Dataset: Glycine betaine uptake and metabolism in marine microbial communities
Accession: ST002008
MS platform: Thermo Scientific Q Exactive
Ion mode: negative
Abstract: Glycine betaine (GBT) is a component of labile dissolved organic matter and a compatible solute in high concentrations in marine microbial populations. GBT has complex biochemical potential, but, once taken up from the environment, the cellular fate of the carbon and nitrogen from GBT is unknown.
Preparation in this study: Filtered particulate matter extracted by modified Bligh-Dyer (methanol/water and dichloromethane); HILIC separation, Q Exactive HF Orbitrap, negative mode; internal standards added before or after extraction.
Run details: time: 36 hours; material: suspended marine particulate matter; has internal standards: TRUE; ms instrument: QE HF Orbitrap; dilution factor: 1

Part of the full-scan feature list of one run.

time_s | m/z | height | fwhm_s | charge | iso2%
791 | 248.922 | 1.4e5 | 4 | - | -
791 | 68.013 | 2.4e5 | 4 | - | -
791 | 60.975 | 2.0e5 | 15 | - | -
792 | 238.949 | 3.0e5 | 63 | - | -
792 | 122.035 | 1.2e5 | 4 | - | -
792 | 111.019 | 1.0e5 | 8 | - | -
793 | 333.059 | 1.3e5 | 8 | - | -
793 | 322.919 | 1.2e5 | 30 | - | -
794 | 148.961 | 3.5e5 | 66 | - | -
794 | 61.005 | 2.2e5 | 18 | - | -
794 | 166.054 | 1.7e5 | 20 | - | -
795 | 61.027 | 3.4e5 | 12 | - | -
795 | 173.977 | 1.1e5 | 23 | - | -
795 | 171.006 | 9.2e4 | 5 | - | -
796 | 198.956 | 1.5e5 | 33 | - | -
798 | 75.993 | 2.6e5 | 150 | - | -
799 | 272.924 | 1.5e5 | 43 | - | -
801 | 114.935 | 2.1e5 | 35 | - | -
801 | 80.011 | 1.7e5 | 52 | - | -
801 | 214.933 | 1.7e5 | 74 | - | -
801 | 236.915 | 1.4e5 | 11 | - | -
801 | 189.078 | 1.1e5 | 5 | - | -
801 | 138.019 | 9.5e4 | 10 | - | -
802 | 76.990 | 2.8e5 | 114 | - | -
802 | 61.017 | 2.2e5 | 8 | - | -
802 | 312.902 | 1.2e5 | 7 | - | -
803 | 246.930 | 3.1e5 | 58 | - | -
803 | 107.043 | 2.4e5 | 9 | - | -
803 | 133.984 | 1.0e5 | 8 | - | -
804 | 132.983 | 4.6e5 | 18 | - | -
804 | 172.976 | 3.8e5 | 43 | - | -
807 | 301.163 | 3.7e5 | 11 | - | -
807 | 61.027 | 3.0e5 | 16 | - | -
807 | 249.970 | 1.5e5 | 19 | - | -
808 | 157.051 | 4.3e5 | 7 | - | -
808 | 186.078 | 3.0e5 | 8 | - | -
808 | 227.984 | 2.2e5 | 31 | - | -
808 | 60.967 | 1.8e5 | 17 | - | -
808 | 125.899 | 1.0e5 | 6 | - | -
808 | 68.013 | 6.1e5 | 9 | - | -
808 | 122.035 | 5.8e5 | 6 | - | -
808 | 120.056 | 5.5e5 | 21 | - | -
808 | 82.029 | 5.2e5 | 10 | - | -
808 | 82.040 | 5.0e5 | 8 | - | -
808 | 110.035 | 4.7e5 | 9 | - | -
808 | 108.019 | 4.6e5 | 7 | - | -
808 | 123.055 | 4.6e5 | 7 | - | -
808 | 95.024 | 4.5e5 | 4 | - | -
808 | 171.067 | 4.5e5 | 15 | - | -
808 | 81.045 | 4.5e5 | 8 | - | -
808 | 107.024 | 4.3e5 | 8 | - | -
808 | 150.066 | 4.2e5 | 7 | - | -
808 | 140.965 | 3.9e5 | 95 | - | -
808 | 149.046 | 3.8e5 | 4 | - | -
808 | 90.009 | 3.6e5 | 6 | - | -
808 | 124.051 | 3.0e5 | 9 | - | -
808 | 111.055 | 2.9e5 | 15 | - | -
808 | 162.067 | 2.7e5 | 19 | - | -
808 | 177.077 | 2.6e5 | 10 | - | -
808 | 198.078 | 2.5e5 | 8 | - | -
808 | 189.078 | 2.5e5 | 12 | - | -
808 | 125.034 | 2.4e5 | 6 | - | -
808 | 172.062 | 2.4e5 | 7 | - | -
808 | 121.040 | 2.3e5 | 11 | - | -
808 | 96.008 | 1.4e5 | 8 | - | -
808 | 248.922 | 1.4e5 | 8 | - | -
808 | 146.072 | 1.4e5 | 12 | - | -
808 | 173.046 | 1.3e5 | 15 | - | -
808 | 339.871 | 1.3e5 | 12 | - | -
808 | 239.924 | 7.8e4 | 8 | - | -
809 | 210.059 | 2.2e5 | 44 | - | -
810 | 256.911 | 2.0e5 | 23 | - | -
811 | 115.003 | 9.4e4 | 7 | - | -
813 | 162.959 | 1.5e5 | 19 | - | -
815 | 100.984 | 2.8e5 | 72 | - | -
815 | 61.004 | 2.6e5 | 17 | - | -
815 | 112.998 | 1.2e5 | 10 | - | -
815 | 244.903 | 9.5e4 | 7 | - | -
815 | 174.974 | 9.4e4 | 8 | - | -
816 | 131.035 | 6.1e5 | 5 | - | -
816 | 171.991 | 4.4e5 | 11 | - | -
816 | 259.141 | 2.4e5 | 15 | - | -
816 | 138.066 | 1.5e5 | 7 | - | -
816 | 134.981 | 1.5e5 | 49 | - | -
816 | 248.922 | 1.3e5 | 7 | - | -
818 | 265.910 | 1.5e5 | 37 | - | -
818 | 88.003 | 1.2e5 | 8 | - | -
819 | 61.004 | 3.3e5 | 28 | - | -
819 | 166.054 | 1.7e5 | 22 | - | -
819 | 256.947 | 1.3e5 | 12 | - | -
819 | 80.916 | 9.4e4 | 9 | - | -
820 | 61.017 | 2.6e5 | 8 | - | -
820 | 105.935 | 1.5e5 | 42 | - | -
820 | 302.147 | 1.2e5 | 8 | - | -
820 | 239.949 | 8.8e4 | 9 | - | -
821 | 203.928 | 1.4e5 | 32 | - | -
821 | 346.877 | 7.8e4 | 7 | - | -
822 | 280.906 | 2.0e5 | 61 | - | -
823 | 156.942 | 3.0e5 | 75 | - | -
823 | 348.870 | 1.5e5 | 12 | - | -
823 | 227.916 | 1.2e5 | 6 | - | -
823 | 133.984 | 1.5e5 | 24 | - | -
824 | 180.957 | 5.2e5 | 67 | - | -
824 | 60.957 | 3.6e5 | 51 | - | -
824 | 116.933 | 1.5e5 | 23 | - | -
824 | 122.966 | 1.4e5 | 14 | - | -
824 | 228.932 | 9.9e4 | 7 | - | -
825 | 222.915 | 1.9e5 | 30 | - | -
825 | 188.954 | 1.8e5 | 24 | - | -
825 | 129.091 | 1.3e5 | 15 | - | -
825 | 134.981 | 1.2e5 | 8 | - | -
826 | 132.983 | 3.6e5 | 18 | - | -
826 | 249.970 | 1.2e5 | 17 | - | -
827 | 322.919 | 1.1e5 | 8 | - | -
828 | 190.073 | 1.4e5 | 4 | - | -
828 | 135.944 | 1.2e5 | 9 | - | -
828 | 146.035 | 1.0e5 | 6 | - | -
829 | 227.980 | 2.3e5 | 32 | - | -
829 | 206.952 | 2.0e5 | 85 | - | -
829 | 157.012 | 1.1e5 | 8 | - | -
830 | 66.009 | 3.1e5 | 18 | - | -
830 | 125.035 | 1.7e5 | 6 | - | -
830 | 99.019 | 1.3e5 | 7 | - | -
830 | 141.000 | 9.5e4 | 8 | - | -
832 | 367.036 | 2.3e5 | 12 | - | -
832 | 117.018 | 1.4e5 | 15 | - | -
832 | 162.959 | 1.4e5 | 18 | - | -
833 | 133.013 | 1.1e5 | 8 | - | -
833 | 274.916 | 1.0e5 | 7 | - | -
834 | 118.040 | 6.0e5 | 4 | - | -
834 | 130.040 | 5.8e5 | 10 | - | -
834 | 120.056 | 5.4e5 | 12 | - | -
834 | 202.073 | 2.1e5 | 10 | - | -
834 | 96.056 | 1.3e5 | 8 | - | -
835 | 80.011 | 1.2e5 | 5 | - | -
836 | 176.932 | 2.7e5 | 8 | - | -
837 | 123.055 | 3.1e5 | 20 | - | -
838 | 121.051 | 5.1e5 | 8 | - | -
838 | 144.056 | 2.4e5 | 8 | - | -
838 | 93.008 | 1.9e5 | 14 | - | -
838 | 213.089 | 1.6e5 | 14 | - | -
838 | 161.046 | 1.5e5 | 7 | - | -
838 | 184.062 | 1.3e5 | 11 | - | -
839 | 142.972 | 5.1e5 | 4 | - | -
839 | 92.049 | 1.6e5 | 9 | - | -
839 | 76.969 | 1.4e5 | 10 | - | -
840 | 68.013 | 5.8e5 | 6 | - | -
840 | 105.045 | 5.8e5 | 9 | - | -
840 | 103.998 | 5.6e5 | 48 | - | -
840 | 150.066 | 4.5e5 | 10 | - | -
840 | 124.051 | 4.0e5 | 6 | - | -
840 | 81.045 | 3.8e5 | 6 | - | -
840 | 86.024 | 3.4e5 | 16 | - | -
840 | 175.062 | 3.4e5 | 5 | - | -
840 | 98.023 | 3.2e5 | 15 | - | -
840 | 434.814 | 2.5e5 | 7 | - | -
840 | 108.019 | 2.5e5 | 8 | - | -
840 | 61.017 | 3.4e5 | 35 | - | -
840 | 73.028 | 2.3e5 | 68 | - | -
840 | 115.039 | 2.3e5 | 11 | - | -
841 | 61.005 | 3.6e5 | 6 | - | -
841 | 60.979 | 3.5e5 | 29 | - | -
842 | 93.033 | 3.1e5 | 28 | - | -
843 | 232.874 | 5.3e5 | 20 | - | -
844 | 198.918 | 4.0e5 | 14 | - | -
844 | 198.927 | 2.8e5 | 13 | - | -
845 | 61.036 | 3.5e5 | 107 | - | -
845 | 174.937 | 3.3e5 | 21 | - | -
845 | 96.933 | 3.1e5 | 8 | - | -
845 | 143.107 | 2.4e5 | 14 | - | -
845 | 84.008 | 1.8e5 | 14 | - | -
846 | 95.951 | 3.3e5 | 16 | - | -
846 | 194.877 | 2.0e5 | 8 | - | -
847 | 227.982 | 3.7e5 | 14 | - | -
847 | 213.073 | 2.4e5 | 10 | - | -
848 | 100.959 | 4.0e5 | 11 | - | -
848 | 218.894 | 3.2e5 | 15 | - | -
848 | 332.838 | 2.3e5 | 9 | - | -
850 | 96.908 | 3.2e5 | 11 | - | -
851 | 218.905 | 3.7e5 | 19 | - | -
851 | 97.029 | 3.4e5 | 15 | - | -
853 | 138.937 | 3.4e5 | 17 | - | -
853 | 205.159 | 2.6e5 | 50 | - | -
853 | 137.940 | 2.6e5 | 27 | - | -
854 | 118.040 | 3.0e5 | 12 | - | -
854 | 184.007 | 2.6e5 | 20 | - | -
855 | 227.979 | 3.1e5 | 15 | - | -
855 | 60.979 | 2.7e5 | 19 | - | -
856 | 88.003 | 2.3e5 | 8 | - | -
858 | 60.957 | 3.0e5 | 32 | - | -
860 | 150.066 | 3.8e5 | 12 | - | -
860 | 84.008 | 2.2e5 | 19 | - | -
860 | 98.966 | 1.9e5 | 30 | - | -
862 | 61.027 | 3.2e5 | 14 | - | -
862 | 101.023 | 1.4e5 | 7 | - | -
863 | 434.814 | 3.1e5 | 17 | - | -
863 | 336.859 | 2.2e5 | 11 | - | -
864 | 149.008 | 1.3e5 | 11 | - | -
865 | 148.051 | 5.7e5 | 5 | - | -
865 | 82.029 | 5.4e5 | 8 | - | -
865 | 163.062 | 4.8e5 | 5 | - | -
865 | 82.040 | 4.8e5 | 11 | - | -
865 | 120.056 | 4.8e5 | 6 | - | -
865 | 81.045 | 4.5e5 | 31 | - | -
865 | 130.040 | 3.7e5 | 5 | - | -
865 | 186.078 | 3.7e5 | 5 | - | -
865 | 171.067 | 3.7e5 | 11 | - | -
865 | 107.024 | 3.5e5 | 4 | - | -
865 | 111.055 | 3.3e5 | 9 | - | -
865 | 124.051 | 3.3e5 | 19 | - | -
865 | 138.066 | 3.2e5 | 8 | - | -
865 | 95.024 | 3.2e5 | 16 | - | -
865 | 159.067 | 3.0e5 | 25 | - | -
866 | 196.885 | 2.4e5 | 15 | - | -
866 | 146.024 | 9.4e4 | 5 | - | -
867 | 191.019 | 3.3e5 | 7 | - | -
867 | 238.879 | 2.5e5 | 4 | - | -
867 | 141.001 | 8.1e4 | 10 | - | -
869 | 85.028 | 1.4e5 | 5 | - | -
869 | 114.019 | 1.3e5 | 15 | - | -
870 | 176.932 | 2.6e5 | 14 | - | -
871 | 158.934 | 1.5e5 | 7 | - | -
872 | 92.049 | 1.7e5 | 37 | - | -
872 | 256.236 | 1.1e5 | 4 | - | -
873 | 227.978 | 1.7e5 | 7 | - | -
874 | 60.979 | 2.4e5 | 22 | - | -
874 | 190.073 | 9.0e4 | 10 | - | -
875 | 189.040 | 9.1e4 | 11 | - | -
876 | 101.060 | 1.6e5 | 22 | - | -
876 | 177.078 | 1.5e5 | 8 | - | -
876 | 149.046 | 1.4e5 | 22 | - | -
876 | 146.071 | 1.4e5 | 9 | - | -
876 | 108.019 | 1.3e5 | 8 | - | -
876 | 198.078 | 1.0e5 | 5 | - | -
876 | 125.899 | 8.9e4 | 11 | - | -
878 | 115.039 | 1.4e5 | 40 | - | -
879 | 173.046 | 7.7e4 | 9 | - | -
880 | 128.967 | 1.5e5 | 23 | - | -
881 | 166.054 | 1.5e5 | 23 | - | -
881 | 137.940 | 1.5e5 | 6 | - | -
881 | 112.998 | 1.2e5 | 22 | - | -
882 | 97.040 | 1.3e5 | 11 | - | -
882 | 158.934 | 9.9e4 | 7 | - | -
884 | 162.959 | 1.2e5 | 9 | - | -
884 | 129.091 | 1.0e5 | 9 | - | -
885 | 214.933 | 1.6e5 | 16 | - | -
885 | 175.024 | 1.5e5 | 11 | - | -
887 | 117.018 | 1.6e5 | 54 | - | -
887 | 227.978 | 1.9e5 | 18 | - | -
887 | 60.979 | 1.6e5 | 15 | - | -
890 | 122.966 | 1.3e5 | 15 | - | -
890 | 172.062 | 7.4e4 | 8 | - | -
892 | 339.904 | 1.9e5 | 20 | - | -
894 | 60.957 | 2.1e5 | 14 | - | -
894 | 213.073 | 1.6e5 | 13 | - | -
894 | 125.899 | 1.2e5 | 9 | - | -
894 | 116.933 | 8.2e4 | 10 | - | -
895 | 60.870 | 6.2e5 | 7 | - | -
895 | 61.027 | 2.9e5 | 18 | - | -
895 | 129.055 | 8.1e4 | 9 | - | -
896 | 146.024 | 8.8e4 | 9 | - | -
897 | 248.922 | 1.3e5 | 10 | - | -
898 | 80.011 | 1.3e5 | 30 | - | -
898 | 174.974 | 8.0e4 | 8 | - | -
899 | 203.928 | 1.0e5 | 5 | - | -
900 | 159.067 | 5.3e5 | 6 | - | -
900 | 157.051 | 4.6e5 | 8 | - | -
900 | 133.051 | 4.5e5 | 4 | - | -
900 | 130.040 | 4.5e5 | 5 | - | -
900 | 163.062 | 4.5e5 | 27 | - | -
900 | 162.066 | 4.0e5 | 15 | - | -
900 | 175.062 | 3.2e5 | 19 | - | -
900 | 124.051 | 2.5e5 | 6 | - | -
900 | 99.019 | 2.3e5 | 13 | - | -
900 | 61.004 | 2.0e5 | 13 | - | -
900 | 97.040 | 1.9e5 | 5 | - | -
900 | 137.035 | 1.9e5 | 8 | - | -
900 | 202.073 | 1.8e5 | 13 | - | -
900 | 227.982 | 1.8e5 | 22 | - | -
903 | 61.017 | 2.5e5 | 16 | - | -
905 | 137.940 | 7.6e4 | 8 | - | -
905 | 253.903 | 1.3e5 | 8 | - | -
905 | 245.914 | 1.2e5 | 11 | - | -
905 | 72.992 | 1.0e5 | 10 | - | -
906 | 213.073 | 1.6e5 | 11 | - | -
907 | 68.013 | 6.1e5 | 7 | - | -
907 | 120.056 | 5.8e5 | 6 | - | -
907 | 171.067 | 5.1e5 | 6 | - | -
907 | 121.051 | 5.1e5 | 8 | - | -
907 | 136.051 | 5.0e5 | 16 | - | -
907 | 134.035 | 4.8e5 | 7 | - | -
907 | 105.045 | 4.5e5 | 8 | - | -
907 | 118.040 | 4.4e5 | 8 | - | -
907 | 122.035 | 4.2e5 | 7 | - | -
907 | 147.067 | 3.0e5 | 6 | - | -
907 | 189.078 | 2.5e5 | 7 | - | -
907 | 177.077 | 2.3e5 | 6 | - | -
907 | 144.056 | 2.1e5 | 12 | - | -
907 | 111.055 | 2.1e5 | 37 | - | -
907 | 190.073 | 2.0e5 | 8 | - | -
907 | 198.078 | 1.8e5 | 6 | - | -
907 | 125.035 | 1.6e5 | 16 | - | -
907 | 96.008 | 1.1e5 | 8 | - | -
907 | 216.089 | 1.0e5 | 8 | - | -
908 | 227.978 | 2.3e5 | 36 | - | -
908 | 138.019 | 1.2e5 | 12 | - | -
909 | 149.046 | 1.6e5 | 8 | - | -
909 | 80.916 | 1.1e5 | 12 | - | -
910 | 61.027 | 3.0e5 | 26 | - | -
910 | 63.999 | 1.7e5 | 14 | - | -
910 | 214.933 | 1.6e5 | 30 | - | -
910 | 115.039 | 1.1e5 | 26 | - | -
911 | 171.138 | 1.0e5 | 17 | - | -
912 | 92.049 | 1.3e5 | 16 | - | -
912 | 88.003 | 1.1e5 | 11 | - | -
913 | 188.939 | 1.0e5 | 9 | - | -
915 | 190.974 | 1.8e5 | 36 | - | -
915 | 97.040 | 1.5e5 | 7 | - | -
915 | 312.902 | 9.2e4 | 5 | - | -
917 | 61.036 | 3.0e5 | 55 | - | -
918 | 114.935 | 2.2e5 | 66 | - | -
918 | 248.922 | 1.8e5 | 18 | - | -
918 | 149.046 | 1.7e5 | 11 | - | -
918 | 108.019 | 1.5e5 | 7 | - | -
918 | 174.974 | 9.0e4 | 10 | - | -
919 | 65.013 | 5.3e5 | 6 | - | -
919 | 92.024 | 4.4e5 | 5 | - | -
919 | 66.009 | 3.3e5 | 7 | - | -
919 | 133.051 | 2.3e5 | 8 | - | -
919 | 87.008 | 1.5e5 | 23 | - | -
920 | 105.045 | 3.6e5 | 7 | - | -
920 | 138.066 | 1.7e5 | 19 | - | -
920 | 114.019 | 1.5e5 | 39 | - | -
921 | 346.878 | 1.1e5 | 9 | - | -
921 | 112.998 | 1.1e5 | 21 | - | -
921 | 129.091 | 1.1e5 | 15 | - | -
922 | 61.017 | 3.4e5 | 9 | - | -
922 | 245.914 | 1.5e5 | 14 | - | -
923 | 60.967 | 3.4e5 | 9 | - | -
923 | 125.899 | 1.3e5 | 56 | - | -
923 | 322.919 | 1.1e5 | 25 | - | -
924 | 137.940 | 1.0e5 | 5 | - | -
925 | 131.035 | 4.0e5 | 6 | - | -
925 | 118.040 | 3.3e5 | 7 | - | -
925 | 133.051 | 2.4e5 | 4 | - | -
926 | 145.051 | 5.9e5 | 6 | - | -
926 | 134.035 | 3.3e5 | 11 | - | -
926 | 121.040 | 1.9e5 | 8 | - | -
926 | 61.005 | 1.4e5 | 5 | - | -
926 | 190.073 | 1.3e5 | 7 | - | -
927 | 105.935 | 1.3e5 | 50 | - | -
927 | 96.008 | 1.2e5 | 8 | - | -
928 | 253.903 | 1.3e5 | 13 | - | -
929 | 61.003 | 5.7e5 | 8 | - | -
929 | 166.054 | 1.8e5 | 65 | - | -
929 | 63.999 | 1.5e5 | 31 | - | -
932 | 124.051 | 2.4e5 | 8 | - | -
932 | 143.915 | 1.4e5 | 21 | - | -
932 | 122.966 | 9.4e4 | 8 | - | -
933 | 206.952 | 1.9e5 | 131 | - | -
933 | 346.876 | 1.0e5 | 8 | - | -
933 | 266.411 | 8.6e4 | 8 | - | -
934 | 236.915 | 1.3e5 | 10 | - | -
934 | 136.939 | 1.1e5 | 17 | - | -
936 | 249.970 | 1.4e5 | 58 | - | -
936 | 162.959 | 1.4e5 | 38 | - | -
936 | 88.987 | 8.3e4 | 7 | - | -
937 | 87.019 | 1.2e5 | 10 | - | -
937 | 85.028 | 8.2e4 | 8 | - | -
937 | 61.005 | 2.3e5 | 11 | - | -
937 | 223.925 | 1.1e5 | 7 | - | -
938 | 110.035 | 2.1e5 | 5 | - | -
938 | 158.993 | 1.9e5 | 9 | - | -
938 | 162.066 | 1.6e5 | 13 | - | -
939 | 114.935 | 1.7e5 | 7 | - | -
940 | 60.979 | 2.1e5 | 30 | - | -
940 | 256.947 | 1.8e5 | 110 | - | -
941 | 99.925 | 1.8e5 | 21 | - | -
941 | 245.914 | 1.3e5 | 6 | - | -
942 | 117.928 | 1.8e5 | 23 | - | -
943 | 214.080 | 1.9e5 | 38 | - | -
943 | 265.910 | 1.8e5 | 7 | - | -
944 | 61.027 | 2.6e5 | 34 | - | -
944 | 92.049 | 1.6e5 | 29 | - | -
944 | 137.940 | 1.3e5 | 10 | - | -
944 | 259.920 | 8.5e4 | 6 | - | -
945 | 80.011 | 1.7e5 | 40 | - | -
945 | 236.915 | 1.7e5 | 6 | - | -
945 | 60.973 | 1.5e5 | 11 | - | -
945 | 116.933 | 9.0e4 | 6 | - | -
946 | 87.008 | 2.0e5 | 17 | - | -
946 | 99.019 | 1.5e5 | 8 | - | -
947 | 61.017 | 2.4e5 | 9 | - | -
947 | 161.046 | 9.8e4 | 6 | - | -
948 | 131.035 | 4.9e5 | 6 | - | -
948 | 147.067 | 1.7e5 | 14 | - | -
948 | 90.009 | 1.7e5 | 8 | - | -
948 | 121.040 | 1.4e5 | 13 | - | -
948 | 171.138 | 1.3e5 | 20 | - | -
948 | 172.062 | 1.1e5 | 5 | - | -
